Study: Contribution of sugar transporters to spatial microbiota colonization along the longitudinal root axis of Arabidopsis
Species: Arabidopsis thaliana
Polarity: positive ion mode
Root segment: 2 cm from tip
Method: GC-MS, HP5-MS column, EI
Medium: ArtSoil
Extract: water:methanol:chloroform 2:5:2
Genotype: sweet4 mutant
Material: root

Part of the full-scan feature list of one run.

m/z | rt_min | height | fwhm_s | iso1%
186.0 | 16.00 | 5.5e3 | 2 | -
213.0 | 16.00 | 3.8e3 | 2 | -
170.0 | 16.00 | 2.4e3 | 2 | -
200.0 | 16.00 | 1.5e3 | 2 | -
234.0 | 16.00 | 1.4e3 | 3 | -
241.0 | 16.00 | 1.3e3 | 2 | -
227.0 | 16.00 | 8.2e3 | 2 | 27
130.0 | 16.00 | 7.7e3 | 3 | -
257.1 | 16.00 | 5.5e3 | 3 | -
202.0 | 16.00 | 5.0e3 | 2 | -
84.0 | 16.00 | 4.1e3 | 2 | -
158.0 | 16.00 | 4.0e3 | 2 | -
232.1 | 16.00 | 3.2e3 | 2 | -
128.0 | 16.00 | 2.9e3 | 2 | -
142.0 | 16.00 | 2.3e3 | 3 | -
185.0 | 16.00 | 2.2e3 | 2 | -
216.0 | 16.00 | 1.6e3 | 2 | -
113.9 | 16.00 | 1.5e3 | 2 | -
152.9 | 16.00 | 1.3e3 | 3 | -
211.0 | 16.00 | 1.3e3 | 2 | -
233.1 | 16.00 | 3.6e3 | 2 | -
156.0 | 16.00 | 2.0e3 | 2 | -
144.0 | 16.00 | 1.6e3 | 3 | -
108.0 | 16.00 | 1.5e3 | 3 | -
141.0 | 16.01 | 1.7e3 | 9 | -
66.9 | 16.01 | 2.2e3 | 33 | -
95.0 | 16.01 | 1.3e3 | 12 | -
438.2 | 16.02 | 2.1e3 | 10 | -
187.0 | 16.02 | 4.1e3 | 2 | -
439.2 | 16.02 | 1.4e3 | 7 | -
299.0 | 16.03 | 1.3e3 | 3 | -
308.1 | 16.05 | 6.7e3 | 2 | -
309.1 | 16.05 | 2.8e3 | 4 | 30
437.2 | 16.05 | 5.2e3 | 10 | -
323.1 | 16.06 | 4.5e3 | 4 | -
293.0 | 16.06 | 1.3e3 | 4 | -
324.1 | 16.06 | 2.3e3 | 4 | -
338.1 | 16.06 | 1.4e3 | 2 | 37
347.1 | 16.07 | 1.7e3 | 4 | -
250.0 | 16.07 | 1.5e3 | 5 | -
